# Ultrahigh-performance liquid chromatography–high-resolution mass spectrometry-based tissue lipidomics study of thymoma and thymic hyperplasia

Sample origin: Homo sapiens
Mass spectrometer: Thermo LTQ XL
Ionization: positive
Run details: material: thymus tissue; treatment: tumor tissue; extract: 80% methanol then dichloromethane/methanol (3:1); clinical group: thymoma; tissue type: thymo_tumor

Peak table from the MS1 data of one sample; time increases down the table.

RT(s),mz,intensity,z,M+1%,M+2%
715,198.131,2.0e4,-,-,-
716,808.665,2.7e4,1,48,20
717,690.603,2.6e4,-,-,-
717,746.546,2.1e4,1,41,-
717,789.591,1.9e4,-,-,-
718,826.656,1.3e4,1,33,-
718,200.002,1.3e4,-,-,-
718,709.515,1.2e4,-,-,-
720,198.132,1.8e4,-,-,-
721,688.588,7.3e4,1,36,-
721,605.513,2.2e4,-,-,-
722,789.662,1.4e4,-,-,-
725,384.337,2.1e4,-,-,-
726,748.610,1.4e4,-,-,-
727,768.690,1.8e4,-,-,-
728,198.135,1.4e4,-,-,-
728,605.526,1.2e4,-,-,-
732,848.651,3.5e4,-,-,-
732,620.560,2.2e4,1,49,-
732,142.026,1.2e4,-,-,-
734,799.667,5.5e4,1,44,-
734,798.601,1.6e4,-,-,-
735,384.360,2.2e4,1,27,-
735,849.654,1.7e4,-,-,-
737,646.577,9.0e4,1,37,6
738,844.604,3.5e4,1,54,-
738,813.683,2.5e4,1,49,15
738,806.604,1.9e4,1,59,-
738,780.617,1.4e4,1,63,-
738,780.556,1.4e4,1,53,-
738,200.001,1.1e4,-,-,-
738,338.329,1.1e4,-,-,-
739,831.693,2.4e4,1,51,-
739,892.677,2.1e4,-,-,-
740,777.619,1.6e4,-,-,-
741,802.570,1.6e4,-,-,-
741,198.135,1.5e4,-,-,-
742,818.590,7.6e4,1,43,-
742,803.634,3.5e4,1,24,-
742,780.627,1.7e4,1,50,-
742,198.133,1.5e4,-,-,-
742,893.681,1.2e4,-,-,-
744,167.013,8.6e4,-,-,-
745,802.631,7.4e4,-,-,-
745,773.652,2.5e4,-,-,-
747,789.664,1.2e4,-,-,-
748,878.661,1.3e4,-,-,-
749,118.086,1.1e5,-,-,-
749,874.667,1.3e4,-,-,-
759,776.643,2.0e4,1,26,-
761,898.726,1.1e4,1,72,-
763,914.721,1.3e4,1,64,25
763,591.494,1.1e4,-,-,-
765,586.540,3.0e4,-,-,-
768,829.679,6.8e4,1,53,11
769,662.603,2.2e4,1,40,-
769,198.135,1.5e4,-,-,-
769,662.555,1.1e4,-,-,-
770,125.107,1.9e4,-,-,-
770,852.673,1.5e4,-,-,-
771,683.501,7.1e4,1,34,-
772,716.618,1.7e4,1,60,-
774,667.527,7.9e4,1,39,-
774,614.562,2.3e4,-,-,-
775,825.655,3.3e4,1,27,-
776,332.331,1.2e4,-,-,-
777,617.511,6.5e4,1,34,-
777,384.356,3.3e4,1,26,-
777,384.336,2.6e4,1,28,-
777,429.416,1.8e4,-,-,-
777,429.394,1.3e4,-,-,-
778,640.588,9.0e4,1,32,8
778,782.606,7.9e4,1,42,-
778,824.652,7.7e4,-,-,-
778,633.485,3.8e4,1,37,-
779,800.652,3.5e4,1,47,-
780,111.091,1.4e4,-,-,-
781,662.605,1.2e4,-,-,-
781,429.419,1.1e4,-,-,-
785,118.086,9.5e4,-,-,-
787,552.570,1.7e4,1,43,-
788,338.331,1.3e4,-,-,-
788,704.558,1.1e4,-,-,-
790,429.397,1.5e4,1,16,-
795,186.044,1.0e5,-,-,-
795,782.595,3.0e4,1,16,9
795,384.337,2.0e4,-,-,-
799,103.123,3.1e4,-,-,-
799,799.603,1.4e4,-,-,-
801,579.589,1.4e4,-,-,-
802,732.580,2.3e4,-,-,-
803,798.600,2.7e4,-,-,-
804,184.073,5.0e4,-,-,-
804,578.587,4.7e4,-,-,-
804,304.300,2.5e4,-,-,-
804,104.107,2.2e4,-,-,-
804,827.670,1.4e4,-,-,-
809,130.159,2.0e4,-,-,-
810,832.620,2.6e4,-,-,-
813,113.107,3.1e4,-,-,-
813,826.667,3.0e4,-,-,-
813,436.341,2.3e4,-,-,-
813,833.623,1.3e4,-,-,-
814,666.603,6.5e4,1,39,8
814,457.436,1.9e4,-,-,-
814,115.123,1.3e4,-,-,-
816,125.986,2.7e4,-,-,-
817,643.526,2.9e4,1,34,-
819,659.500,2.4e4,1,34,-
819,429.418,1.2e4,-,-,-
827,814.716,3.9e4,-,-,-
827,814.646,3.8e4,-,-,-
827,426.320,1.8e4,-,-,-
829,883.646,2.4e4,-,-,-
830,835.665,5.0e4,1,50,15
830,813.629,2.2e4,-,-,-
830,817.692,1.5e4,-,-,-
830,203.424,1.4e4,-,-,-
830,813.782,1.3e4,1,59,-
830,338.331,1.2e4,-,-,-
831,813.612,2.5e4,1,50,-
831,813.756,2.3e4,1,49,-
831,813.577,1.5e4,-,-,-
831,815.719,1.1e4,-,-,-
832,813.640,4.1e4,-,-,-
832,813.738,2.5e4,1,50,-
833,884.649,1.3e4,-,-,-
834,813.620,2.9e4,-,-,-
834,813.764,2.5e4,1,60,-
834,813.603,1.7e4,-,-,-
834,813.568,1.2e4,-,-,-
835,757.593,1.2e4,-,-,-
835,787.614,1.2e4,-,-,-
835,848.658,1.1e4,1,50,-
836,594.581,6.1e4,1,32,7
836,572.441,1.4e4,-,-,-
836,864.646,1.2e4,-,-,-
836,787.697,1.1e4,-,-,-
837,384.336,4.1e4,1,20,-
837,819.655,1.8e4,-,-,-
837,808.664,1.2e4,-,-,-
838,756.590,2.6e4,-,-,-
838,826.694,1.7e4,-,-,-
839,688.587,7.2e4,1,37,-
839,198.129,1.9e4,-,-,-
839,824.614,1.7e4,-,-,-
839,356.352,1.4e4,-,-,-
839,946.718,1.4e4,1,60,-
841,691.671,8.4e4,1,34,8
841,668.595,3.8e4,1,48,-
841,384.360,3.1e4,1,25,-
841,384.333,2.6e4,-,-,-
841,1029.951,2.5e4,-,-,-
841,684.569,1.4e4,1,44,-
841,1051.934,1.1e4,1,86,-
842,628.602,3.0e4,1,48,-
842,839.698,2.6e4,1,52,-
842,800.662,2.3e4,1,46,-
842,338.334,1.2e4,-,-,-
843,767.687,5.0e4,1,46,-
843,866.662,4.4e4,1,57,-
843,852.682,3.3e4,1,52,-
843,790.616,1.6e4,-,-,-
844,1030.955,1.1e4,-,-,-
844,732.578,1.1e4,-,-,-
845,665.654,1.4e4,1,40,-
846,669.542,5.2e4,1,34,-
846,685.516,3.2e4,1,50,-
846,918.693,2.2e4,1,62,-
846,338.330,1.4e4,-,-,-
846,384.323,1.1e4,-,-,-
847,692.618,5.9e4,1,39,9
848,864.682,1.8e4,1,58,-
849,384.365,1.5e4,-,-,-
849,200.005,1.4e4,-,-,-
849,412.378,3.2e4,-,-,-
849,423.306,1.3e4,-,-,-
850,814.657,1.7e4,-,-,-
851,384.356,3.5e4,1,22,-
852,820.618,1.2e4,1,72,-
853,648.592,3.2e4,-,-,-
853,913.709,1.7e4,1,33,-
854,832.662,5.1e4,1,66,-
854,848.635,1.1e4,-,-,-
855,800.617,6.8e4,1,46,-
855,782.606,4.7e4,-,-,-
855,850.630,2.1e4,1,53,-
855,838.666,1.1e4,-,-,-
856,189.102,6.0e4,-,-,-
856,675.675,1.9e4,1,49,-
856,654.566,1.1e4,-,-,-
857,680.582,4.2e4,1,40,-
857,902.698,3.7e4,1,52,-
857,200.008,1.2e4,-,-,-
857,897.714,1.2e4,-,-,-
858,646.577,5.0e4,1,35,-
858,783.609,2.3e4,1,28,-
858,794.605,1.7e4,-,-,-
859,824.615,3.9e4,1,50,-
859,672.591,2.3e4,1,45,-
